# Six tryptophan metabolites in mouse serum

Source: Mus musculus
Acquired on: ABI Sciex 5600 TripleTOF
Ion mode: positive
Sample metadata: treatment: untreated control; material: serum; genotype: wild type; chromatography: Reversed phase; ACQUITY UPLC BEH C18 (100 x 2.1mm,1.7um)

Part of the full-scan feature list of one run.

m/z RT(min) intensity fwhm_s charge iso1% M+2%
259.1520 6.30 2.6e2 17 - - -
374.2239 6.30 1.7e2 14 - - -
385.2237 6.30 1.5e2 21 - - -
183.1018 6.34 1.5e3 12 - - -
151.0754 6.34 1.5e3 14 - - -
123.0802 6.34 7.6e2 10 - - -
139.0761 6.34 6.9e2 14 - - -
169.0846 6.34 2.7e2 14 - - -
369.1966 6.34 2.0e2 21 - - -
393.2146 6.34 1.8e2 10 - - -
308.0898 6.34 1.6e2 14 - - -
347.2432 6.34 1.5e2 33 - - -
56.9647 6.34 1.4e2 78 - - -
193.0841 6.34 1.3e2 74 - - -
209.1181 6.34 9.6e1 19 - - -
329.1938 6.38 9.7e2 352 - - -
333.1895 6.38 6.8e2 10 - - -
605.3871 6.38 6.4e2 10 - - -
341.1202 6.38 4.7e2 10 - - -
569.3877 6.38 4.1e2 31 - - -
392.2900 6.38 3.8e2 31 - - -
490.3015 6.38 3.5e2 24 - - -
454.3024 6.38 3.4e2 59 - - -
257.2480 6.38 3.4e2 14 - - -
355.1096 6.38 3.2e2 10 - - -
223.0942 6.38 3.2e2 12 - - -
327.1790 6.38 3.1e2 33 - - -
418.2486 6.38 3.0e2 21 - - -
253.1070 6.38 2.8e2 31 - - -
503.3233 6.38 2.3e2 12 - - -
281.1335 6.38 1.8e2 19 - - -
215.0899 6.38 1.6e2 21 - - -
663.4290 6.38 1.6e2 17 - - -
277.0975 6.38 1.2e2 24 - - -
241.1414 6.38 9.4e1 19 - - -
255.1203 6.42 1.4e3 10 - - -
481.2655 6.42 1.3e3 7 - - -
197.1176 6.42 6.5e2 7 - - -
393.2987 6.42 4.3e2 12 - - -
275.1620 6.42 4.0e2 12 - - -
316.1793 6.42 3.3e2 14 - - -
184.0581 6.42 3.0e2 12 - - -
468.3207 6.42 2.6e2 19 - - -
272.1558 6.42 2.5e2 62 - - -
477.3072 6.42 2.3e2 19 - - -
183.0632 6.42 1.7e2 21 - - -
84.9945 6.42 1.5e2 14 - - -
495.3203 6.50 1.3e2 33 - - -
818.4753 6.54 2.6e2 14 - - -
141.0909 6.54 2.5e2 19 - - -
357.1538 6.54 2.1e2 36 - - -
305.1586 6.54 1.8e2 57 - - -
59.0491 6.54 1.3e2 62 - - -
110.9600 6.54 1.0e2 52 - - -
223.0940 6.57 9.4e2 10 - - -
313.0636 6.57 8.6e2 17 - - -
202.1165 6.57 8.2e2 14 - - -
272.0344 6.57 7.9e2 19 - - -
357.1876 6.57 6.7e2 12 - - -
251.1858 6.57 4.1e2 102 - - -
332.2122 6.57 3.9e2 14 - - -
234.0968 6.57 3.0e2 21 - - -
194.1172 6.57 2.8e2 26 - - -
184.9863 6.57 2.7e2 24 - - -
600.4402 6.57 2.6e2 12 - - -
182.9619 6.57 2.5e2 81 - - -
285.2777 6.57 2.5e2 12 - - -
258.8861 6.57 2.2e2 36 - - -
442.3372 6.57 2.0e2 36 - - -
223.9891 6.57 1.9e2 36 - - -
139.9632 6.57 1.8e2 21 - - -
249.1117 6.57 1.8e2 36 - - -
182.9851 6.57 1.6e2 40 - - -
336.1287 6.57 1.6e2 33 - - -
214.1132 6.57 1.5e2 52 - - -
235.1014 6.57 1.4e2 12 - - -
77.9985 6.57 1.4e2 71 - - -
91.0140 6.57 8.2e1 10 - - -
226.1060 6.61 5.2e2 10 - - -
541.3946 6.61 5.1e2 17 - - -
453.3066 6.61 4.9e2 24 - - -
125.0955 6.61 3.7e2 14 - - -
81.9371 6.61 2.7e2 59 - - -
313.1356 6.61 2.5e2 24 - - -
591.3714 6.61 2.4e2 14 - - -
142.9640 6.61 2.3e2 71 - - -
595.3342 6.61 2.1e2 12 - - -
163.0763 6.61 2.0e2 43 - - -
388.2399 6.61 1.9e2 24 - - -
371.3151 6.61 1.8e2 26 - - -
161.0961 6.61 1.4e2 21 - - -
98.9837 6.61 1.3e2 29 - - -
171.0993 6.61 1.3e2 31 - - -
294.8642 6.61 1.3e2 26 - - -
208.0972 6.65 1.1e3 7 - - -
470.3328 6.65 2.3e2 26 - - -
190.9333 6.65 2.1e2 69 - - -
195.9130 6.65 1.9e2 24 - - -
251.1272 6.65 1.7e2 55 - - -
621.4212 6.65 1.7e2 26 - - -
160.9647 6.65 8.8e1 21 - - -
525.2877 6.69 8.2e2 7 - - -
130.0652 6.69 4.9e2 14 - - -
360.2099 6.69 4.2e2 14 - - -
179.1054 6.69 2.9e2 19 - - -
109.1010 6.69 1.1e2 19 - - -
377.2143 6.73 3.9e2 12 - - -
207.1006 6.73 2.4e2 21 - - -
355.0706 6.73 1.8e2 50 - - -
244.1242 6.73 1.1e2 12 - - -
236.1650 6.77 5.0e2 12 - - -
554.9079 6.77 4.4e2 14 - - -
429.2456 6.77 4.3e2 21 - - -
256.0795 6.77 3.7e2 10 - - -
412.2928 6.77 3.7e2 19 - - -
721.4219 6.77 3.4e2 24 - - -
82.9965 6.77 3.3e2 245 - - -
517.3000 6.77 3.2e2 33 - - -
173.0788 6.77 3.1e2 17 - - -
374.2237 6.77 2.8e2 26 - - -
131.9663 6.77 2.8e2 19 - - -
301.1374 6.77 2.5e2 10 - - -
129.0508 6.77 2.2e2 26 - - -
171.9924 6.77 2.1e2 43 - - -
275.8897 6.77 2.0e2 36 - - -
203.0536 6.77 2.0e2 43 - - -
437.2373 6.77 1.9e2 24 - - -
185.9238 6.77 1.7e2 36 - - -
125.9637 6.77 1.2e2 33 - - -
253.1804 6.77 1.1e2 14 - - -
553.3610 6.77 1.1e2 21 - - -
84.9943 6.77 9.9e1 50 - - -
109.9442 6.77 9.7e1 24 - - -
80.0497 6.77 9.3e1 26 - - -
532.3066 6.81 1.7e2 14 - - -
420.1808 6.85 9.7e2 12 - - -
55.0079 6.85 3.3e2 109 - - -
98.9611 6.85 2.5e2 140 - - -
56.0117 6.85 2.1e2 261 - - -
61.0076 6.85 1.5e2 83 - - -
584.4095 6.85 1.2e2 33 - - -
209.9390 6.85 1.1e2 14 - - -
239.0897 6.89 5.3e2 17 - - -
271.1171 6.89 2.3e2 40 - - -
257.0715 6.93 9.9e2 10 - - -
272.0353 6.93 6.5e2 12 - - -
511.3472 6.93 3.2e2 40 - - -
68.9934 6.93 2.9e2 259 - - -
706.4027 6.93 1.7e2 12 - - -
410.2823 6.93 1.6e2 19 - - -
158.1540 6.93 1.5e2 40 - - -
495.3157 6.93 1.1e2 33 - - -
195.0634 6.93 1.0e2 14 - - -
199.0949 6.97 1.6e3 12 1 14 -
223.0948 6.97 5.2e2 17 - - -
329.1608 6.97 3.9e2 29 - - -
627.4313 6.97 3.8e2 10 - - -
371.2043 6.97 3.4e2 55 - - -
832.4933 6.97 3.1e2 12 - - -
426.3148 6.97 2.9e2 24 - - -
448.2982 6.97 2.8e2 14 - - -
275.1624 6.97 2.7e2 21 - - -
641.4461 6.97 2.6e2 12 - - -
526.3644 6.97 2.2e2 38 - - -
490.3067 6.97 2.0e2 21 - - -
172.9775 6.97 1.9e2 48 - - -
762.4434 6.97 1.9e2 19 - - -
396.2608 6.97 1.9e2 26 - - -
633.3830 6.97 1.8e2 40 - - -
500.3809 6.97 1.6e2 36 - - -
770.3451 6.97 1.6e2 29 - - -
437.2759 6.97 1.5e2 36 - - -
506.3383 6.97 1.4e2 29 - - -
324.2384 6.97 1.3e2 21 - - -
108.9610 6.97 1.3e2 62 - - -
137.9641 6.97 1.2e2 59 - - -
487.2878 6.97 1.1e2 24 - - -
649.4125 6.97 1.1e2 26 - - -
91.0138 6.97 1.0e2 38 - - -
99.9693 6.97 9.5e1 14 - - -
516.8248 6.97 8.4e1 31 - - -
587.3376 7.01 2.7e2 17 - - -
153.0911 7.01 2.2e2 14 - - -
241.8837 7.01 1.9e2 59 - - -
548.2486 7.01 1.9e2 31 - - -
315.1439 7.01 1.4e2 55 - - -
403.2316 7.01 1.2e2 19 - - -
148.9327 7.01 8.2e1 26 - - -
361.1479 7.05 2.2e2 26 - - -
483.2754 7.05 1.4e2 14 - - -
308.0857 7.05 1.2e2 33 - - -
195.0998 7.09 1.4e3 10 - - -
155.1068 7.09 5.4e2 12 - - -
109.1008 7.09 4.5e2 7 - - -
137.0960 7.09 2.0e2 21 - - -
155.0694 7.09 1.8e2 57 - - -
473.2716 7.09 1.6e2 36 - - -
209.0790 7.13 3.4e2 19 - - -
151.0752 7.13 2.7e2 10 - - -
227.1251 7.13 2.1e2 10 - - -
221.1167 7.13 1.6e2 24 - - -
237.1099 7.13 1.6e2 17 - - -
209.1167 7.13 1.5e2 36 - - -
138.9758 7.13 1.3e2 36 - - -
229.1069 7.13 1.3e2 14 - - -
257.1012 7.13 1.3e2 29 - - -
279.1578 7.13 1.3e2 40 - - -
69.0104 7.13 1.3e2 38 - - -
169.0856 7.13 1.2e2 17 - - -
223.1324 7.13 1.2e2 36 - - -
548.3485 7.13 1.2e2 12 - - -
108.0805 7.13 1.1e2 50 - - -
73.9446 7.13 1.0e2 12 - - -
80.0493 7.13 9.9e1 26 - - -
171.0998 7.13 8.5e1 21 - - -
445.2411 7.17 3.8e2 10 - - -
591.3707 7.17 3.8e2 17 - - -
347.2061 7.17 3.7e2 14 - - -
390.2537 7.17 3.5e2 21 - - -
642.8722 7.17 3.1e2 21 2 47 -
279.1220 7.17 2.7e2 14 - - -
385.2196 7.17 2.7e2 10 - - -
384.2974 7.17 2.6e2 33 - - -
698.4088 7.17 2.4e2 17 2 114 -
153.0523 7.17 1.8e2 26 - - -
503.2824 7.17 1.7e2 40 - - -
234.0983 7.17 1.7e2 21 - - -
255.0833 7.17 1.7e2 12 - - -
102.0912 7.17 1.6e2 48 - - -
221.1522 7.17 1.5e2 17 - - -
235.1674 7.17 1.4e2 26 - - -
85.9408 7.17 1.3e2 43 - - -
100.9560 7.17 1.3e2 38 - - -
586.4223 7.17 1.3e2 26 - - -
565.5508 7.17 1.2e2 21 - - -
446.2812 7.17 1.1e2 24 - - -
231.1594 7.17 1.1e2 24 - - -
89.5070 7.17 1.0e2 26 - - -
141.0907 7.17 7.7e1 24 - - -
193.9302 7.17 7.3e1 24 - - -
145.9295 7.21 2.9e2 29 - - -
215.0913 7.21 1.2e2 17 - - -
451.2897 7.21 8.5e1 19 - - -
600.4345 7.25 1.3e2 21 - - -
344.1754 7.25 1.0e2 14 - - -
441.1160 7.29 1.5e3 7 - - -
513.0712 7.29 4.1e2 10 - - -
119.0865 7.29 9.2e1 33 - - -
373.1839 7.29 8.7e1 24 - - -
69.9934 7.29 8.2e1 26 - - -
241.0704 7.29 7.8e1 19 - - -
753.9413 7.33 3.2e2 14 2 74 -
594.3450 7.33 3.1e2 19 2 40 -
126.9642 7.33 2.8e2 43 - - -
396.2613 7.33 1.6e2 17 - - -
341.0941 7.33 1.6e2 14 - - -
313.2361 7.33 1.4e2 7 - - -
403.2264 7.33 1.2e2 21 - - -
597.3849 7.33 1.2e2 10 - - -
229.1039 7.33 1.1e2 14 - - -
249.1091 7.33 1.0e2 17 - - -
213.0735 7.33 1.0e2 14 - - -
476.2883 7.33 9.6e1 14 - - -
245.0793 7.33 8.4e1 14 - - -
191.1054 7.33 8.2e1 21 - - -
269.1008 7.33 7.5e1 24 - - -
139.1112 7.33 6.8e1 14 - - -
186.1122 7.37 4.0e2 7 - - -
865.0063 7.37 3.8e2 12 - - -
301.0756 7.37 3.7e2 14 - - -
313.9064 7.37 3.7e2 7 - - -
235.0953 7.37 3.6e2 21 - - -
500.3803 7.37 3.3e2 10 - - -
649.8744 7.37 3.0e2 17 2 59 -
563.3719 7.37 2.9e2 14 - - -
184.9867 7.37 2.7e2 10 - - -
325.1609 7.37 2.7e2 14 - - -
352.2388 7.37 2.6e2 33 - - -
371.1690 7.37 2.6e2 12 - - -
177.0895 7.37 2.5e2 10 - - -
133.9278 7.37 2.4e2 81 - - -
572.3634 7.37 2.4e2 12 - - -
299.1133 7.37 2.3e2 10 - - -
286.1331 7.37 2.1e2 17 - - -
619.3706 7.37 1.8e2 14 - - -
131.9682 7.37 1.8e2 29 - - -
216.1287 7.37 1.8e2 24 - - -
179.1033 7.37 1.8e2 19 - - -
241.1419 7.37 1.7e2 12 - - -
281.1363 7.37 1.6e2 36 - - -
345.1897 7.37 1.6e2 24 - - -
253.1429 7.37 1.6e2 26 - - -
293.1368 7.37 1.5e2 17 - - -
139.9625 7.37 1.3e2 24 - - -
193.1218 7.37 1.2e2 17 - - -
112.0060 7.37 1.2e2 21 - - -
98.9839 7.37 1.0e2 40 - - -
90.5070 7.37 9.3e1 38 - - -
272.1539 7.41 1.3e2 21 - - -
229.1420 7.41 1.2e2 14 - - -
570.3862 7.45 1.4e2 45 - - -
201.0733 7.45 1.1e2 38 - - -
866.0113 7.53 2.3e2 12 - - -
321.1301 7.56 1.4e3 7 - - -
255.0577 7.56 9.2e2 10 - - -
164.0548 7.56 7.7e2 12 - - -
281.0540 7.56 7.5e2 10 - - -
140.0681 7.56 6.4e2 17 - - -
705.4115 7.56 5.2e2 21 - - -
976.0822 7.56 4.6e2 10 2 87 -
279.1792 7.56 3.6e2 21 - - -
130.1586 7.56 2.4e2 31 - - -
239.1263 7.56 2.1e2 31 - - -
139.0055 7.60 1.3e3 12 - - -
760.9488 7.60 8.3e2 12 - - -
601.2655 7.60 8.3e2 7 - - -
447.2929 7.60 7.8e2 67 - - -
505.3331 7.60 6.0e2 21 - - -
413.2659 7.60 5.8e2 29 - - -
223.0944 7.60 4.5e2 21 - - -
484.3510 7.60 4.4e2 43 - - -
368.2690 7.60 4.2e2 31 - - -
287.1432 7.60 3.6e2 14 - - -
415.2306 7.60 3.4e2 69 - - -
213.0760 7.60 2.9e2 14 - - -
200.0948 7.60 2.9e2 12 - - -
369.1953 7.60 2.6e2 29 - - -
271.1519 7.64 1.4e3 26 1 16 -
287.0594 7.64 8.5e2 19 - - -
872.0145 7.64 5.8e2 19 - - -
826.4766 7.64 5.5e2 17 - - -
185.0788 7.64 3.6e2 109 - - -
880.5183 7.64 3.6e2 24 - - -
373.0992 7.64 3.3e2 31 - - -
542.3954 7.64 2.8e2 26 - - -
357.1503 7.64 2.1e2 21 - - -
297.1332 7.64 1.4e2 24 - - -
311.1469 7.68 1.5e3 14 - - -
533.3302 7.68 4.7e2 76 - - -
189.0888 7.68 4.5e2 10 - - -
167.1061 7.68 3.6e2 21 - - -
816.4823 7.68 2.9e2 21 2 145 -
183.1008 7.68 1.9e2 17 - - -
269.1359 7.72 1.1e3 12 - - -
293.1379 7.72 4.8e2 10 - - -
97.9681 7.72 4.0e2 116 - - -
277.1018 7.76 1.3e3 12 - - -
197.1164 7.76 8.0e2 12 - - -
435.2559 7.76 6.1e2 10 - - -
271.0859 7.76 6.0e2 12 - - -
541.3954 7.76 5.7e2 24 - - -
429.2456 7.76 3.3e2 14 - - -
605.3854 7.76 3.1e2 29 - - -
570.3863 7.76 2.7e2 10 - - -
844.4967 7.76 2.6e2 19 - - -
101.0591 7.76 2.5e2 14 - - -
384.2976 7.76 2.5e2 21 - - -
412.2881 7.76 1.8e2 12 - - -
305.1594 7.80 1.4e2 19 - - -
988.2291 7.88 9.2e2 7 - - -
418.2482 7.88 1.8e2 17 - - -
281.1359 7.92 2.4e2 17 - - -
338.2203 7.92 1.4e2 14 - - -
195.0993 7.96 9.5e2 7 - - -
323.0585 7.96 6.0e2 14 - - -
416.9970 8.00 9.0e2 19 - - -
367.0224 8.00 7.7e2 17 - - -
361.0057 8.00 6.5e2 12 - - -
245.1150 8.00 5.3e2 12 - - -
418.0020 8.00 4.6e2 10 - - -
386.0542 8.00 3.3e2 10 - - -
964.5870 8.00 2.5e2 14 - - -
475.2878 8.04 6.4e2 14 - - -
223.1325 8.04 2.5e2 14 - - -
163.0754 8.08 1.3e3 10 - - -
922.5519 8.08 4.9e2 12 1 60 -
996.5908 8.08 2.2e2 21 - - -
258.1407 8.08 2.0e2 93 - - -
971.6009 8.08 2.0e2 29 - - -
786.9938 8.08 2.0e2 21 - - -
274.1712 8.08 1.4e2 36 - - -
112.9556 8.12 1.4e3 188 - - -
96.9606 8.12 6.8e2 264 - - -
821.8713 8.12 4.1e2 10 - - -
542.3871 8.12 4.0e2 10 - - -
195.9115 8.12 3.9e2 12 - - -
971.8102 8.12 3.9e2 7 - - -
937.5723 8.12 3.7e2 14 - - -
387.1990 8.12 3.5e2 19 - - -
848.4975 8.12 3.5e2 12 - - -
372.1017 8.12 3.3e2 71 - - -
110.0084 8.12 3.3e2 128 - - -
864.2646 8.12 3.2e2 10 - - -
393.2937 8.12 2.4e2 24 - - -
838.5096 8.12 2.1e2 29 - - -
361.2200 8.12 1.8e2 19 - - -
261.1284 8.12 1.6e2 19 - - -
373.1824 8.12 1.6e2 12 - - -
102.0913 8.12 1.5e2 143 - - -
125.9642 8.12 1.4e2 31 - - -
